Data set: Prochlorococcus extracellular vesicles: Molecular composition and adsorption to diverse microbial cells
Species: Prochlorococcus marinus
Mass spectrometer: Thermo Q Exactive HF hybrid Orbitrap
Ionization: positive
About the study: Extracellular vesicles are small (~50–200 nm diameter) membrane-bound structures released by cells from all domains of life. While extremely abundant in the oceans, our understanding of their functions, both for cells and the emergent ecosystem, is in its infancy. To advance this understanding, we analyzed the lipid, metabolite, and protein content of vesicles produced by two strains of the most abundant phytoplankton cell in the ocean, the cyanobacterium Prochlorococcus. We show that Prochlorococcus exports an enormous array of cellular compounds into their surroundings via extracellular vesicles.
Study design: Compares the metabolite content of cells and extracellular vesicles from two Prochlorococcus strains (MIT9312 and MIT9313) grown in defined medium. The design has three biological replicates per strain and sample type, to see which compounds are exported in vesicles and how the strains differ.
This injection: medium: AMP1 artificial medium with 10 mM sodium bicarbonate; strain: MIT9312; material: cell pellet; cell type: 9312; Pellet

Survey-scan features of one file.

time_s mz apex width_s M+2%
386 120.081 1.1e6 25 -
387 166.086 1.3e6 28 -
401 312.041 8.5e5 353 -
407 118.123 4.2e7 15 -
407 100.113 2.7e6 17 -
425 161.092 6.5e5 28 -
426 101.071 1.7e6 122 -
427 85.077 1.6e6 201 -
427 119.082 1.1e6 10 -
427 103.087 9.3e5 45 -
431 391.094 7.1e5 177 -
435 112.087 7.1e6 202 -
435 97.077 6.1e6 143 5
435 110.072 2.4e6 145 3
435 124.087 2.3e6 141 -
435 111.092 1.3e6 212 -
435 136.087 9.2e5 152 -
435 127.087 7.7e5 325 -
435 225.207 7.3e5 220 -
440 112.051 9.9e6 13 -
440 98.072 7.3e6 341 -
440 95.061 1.8e6 352 -
440 114.092 9.5e5 359 -
440 113.071 7.5e5 223 -
440 125.108 7.5e5 336 -
443 148.097 1.9e6 23 -
451 164.057 3.5e6 24 -
452 132.102 4.7e6 353 -
452 186.039 1.1e6 24 -
458 182.067 3.2e6 15 -
469 142.111 1.3e6 209 -
472 118.087 1.7e7 101 -
477 133.099 8.9e5 19 -
478 141.113 8.5e7 212 -
481 153.077 9.0e5 30 -
487 220.118 8.3e5 19 -
494 119.082 8.0e5 26 -
495 104.071 2.5e6 443 -
495 122.072 1.3e6 367 -
497 205.097 8.1e5 20 -
497 188.071 8.1e5 20 -
498 164.067 8.3e6 98 15
501 268.104 8.7e5 14 -
501 139.018 7.3e5 89 -
502 222.112 4.3e6 170 -
502 123.041 3.2e6 91 14
506 244.093 8.8e5 14 -
508 112.051 1.7e6 15 -
512 158.154 6.2e6 21 -
512 182.067 2.3e6 13 -
512 130.123 1.4e6 137 -
518 152.057 8.1e6 11 -
534 267.042 6.6e5 14 -
535 265.045 1.5e6 14 -
535 165.065 1.3e6 14 -
535 182.140 9.6e5 69 -
536 188.054 6.3e6 11 -
537 389.083 1.7e6 10 46
537 331.137 1.1e6 9 -
537 353.119 8.0e5 7 -
537 306.178 7.8e5 12 -
537 138.077 7.5e5 14 -
537 124.051 6.9e5 14 -
538 166.072 2.9e8 13 -
538 167.070 5.3e6 14 -
538 164.057 1.8e6 17 -
538 121.051 1.0e6 13 -
538 198.062 6.5e5 14 -
539 96.056 7.4e5 13 -
545 220.118 1.7e6 9 -
546 213.098 1.6e6 82 -
550 212.095 2.2e7 85 -
560 178.123 4.6e6 24 -
568 116.071 8.3e6 13 -
574 194.118 2.9e6 179 -
575 154.072 2.2e6 12 -
585 182.081 3.1e6 9 -
585 136.076 9.3e5 9 -
588 393.050 1.1e6 42 -
588 285.047 1.0e6 42 -
588 552.060 9.0e5 32 -
589 336.053 2.0e6 48 -
589 179.040 1.2e6 46 -
589 554.057 8.0e5 32 39
589 283.050 6.8e5 38 -
590 338.050 4.1e6 43 -
590 340.047 3.3e6 49 -
590 446.054 2.5e6 39 -
590 444.057 2.3e6 37 -
590 448.051 1.7e6 39 -
590 501.054 1.4e6 36 -
590 342.044 1.4e6 43 -
590 177.043 1.3e6 44 -
590 391.053 1.1e6 42 -
590 442.060 8.8e5 39 -
590 553.059 7.5e5 30 -
590 287.044 6.9e5 39 -
590 450.048 6.7e5 36 -
591 713.067 1.8e7 40 81
591 711.070 1.5e7 40 -
591 717.061 8.3e6 42 42
591 709.073 7.7e6 42 -
591 499.057 1.8e6 36 -
591 707.076 1.8e6 39 -
591 497.060 1.3e6 36 -
591 721.055 1.1e6 38 -
591 503.051 7.0e5 36 -
592 194.010 2.7e6 58 81
594 416.177 1.2e7 12 3
594 240.109 3.3e6 11 -
594 198.011 1.6e6 73 33
595 474.124 1.3e6 8 49
596 182.033 4.3e6 47 45
599 250.988 3.1e6 21 -
599 438.160 1.5e6 8 3
599 265.004 1.0e6 44 -
604 312.041 7.1e5 71 -
605 256.082 2.5e6 11 -
605 124.040 1.4e6 10 -
607 147.100 6.6e5 23 -
608 165.132 1.9e6 24 -
608 149.109 9.7e5 23 -
609 148.106 8.5e6 24 1
610 166.053 9.7e5 9 -
614 112.087 2.8e6 125 -
616 97.077 2.5e6 116 -
625 144.982 6.6e5 292 -
630 130.123 8.3e5 80 -
632 244.085 4.6e6 9 5
640 182.067 1.5e6 13 -
641 120.066 2.2e6 8 -
645 95.061 7.0e5 243 -
653 119.082 8.9e5 17 -
659 87.092 1.2e6 5 -
659 111.092 6.7e5 109 -
665 252.068 7.6e5 9 26
666 194.077 1.7e6 9 12
666 235.104 1.2e6 9 14
668 90.055 9.9e6 10 -
668 93.074 2.2e6 10 -
668 234.077 2.2e6 14 4
670 118.087 8.5e6 746 -
670 250.051 7.1e5 12 9
671 156.077 3.6e6 15 3
671 110.072 1.9e6 35 -
671 157.074 1.5e6 14 -
674 291.069 7.8e6 9 2
674 286.113 1.2e6 10 -
675 332.083 3.5e6 13 13
675 104.071 3.3e6 22 -
675 559.135 1.9e6 10 17
675 290.135 1.1e6 10 -
675 373.109 1.1e6 11 13
675 849.187 6.9e5 9 33
678 100.113 4.5e6 23 -
687 178.123 1.5e6 130 -
689 130.050 2.2e6 10 -
689 133.061 1.3e6 11 -
690 147.076 3.7e6 10 -
690 94.046 1.2e6 203 -
694 181.031 2.0e6 26 -
694 199.041 1.2e6 27 -
705 190.071 2.2e6 10 -
707 707.209 3.3e6 9 22
707 406.119 2.1e6 11 14
708 360.150 1.1e7 9 3
708 365.094 4.0e6 10 14
708 245.051 1.0e6 11 14
708 325.113 9.2e5 9 -
708 165.051 8.0e5 15 -
708 470.136 7.2e5 8 14
709 145.050 6.6e5 9 -
709 127.039 6.6e5 9 -
710 189.123 8.2e5 10 -
710 525.167 7.8e5 8 -
710 349.132 6.8e5 13 -
711 365.105 7.6e7 16 3
711 104.071 3.5e6 31 -
711 106.050 2.7e6 10 -
711 90.055 1.5e6 9 -
712 296.116 1.2e6 18 -
712 103.087 1.1e6 5 -
712 156.077 1.0e6 21 -
712 119.082 9.0e5 4 -
714 512.146 6.3e6 8 17
714 490.177 2.2e6 7 6
715 348.070 1.2e7 13 2
715 381.079 4.0e6 18 -
715 219.097 1.9e6 13 -
715 576.193 1.6e6 15 -
715 681.168 7.7e5 9 39
719 402.162 1.6e6 11 -
719 254.080 1.3e6 16 -
719 268.061 7.6e5 16 -
720 424.144 3.3e6 11 4
720 125.071 1.5e6 16 -
720 253.085 1.4e6 16 -
721 214.090 1.3e6 32 -
721 172.060 9.7e5 14 -
721 131.034 9.1e5 13 -
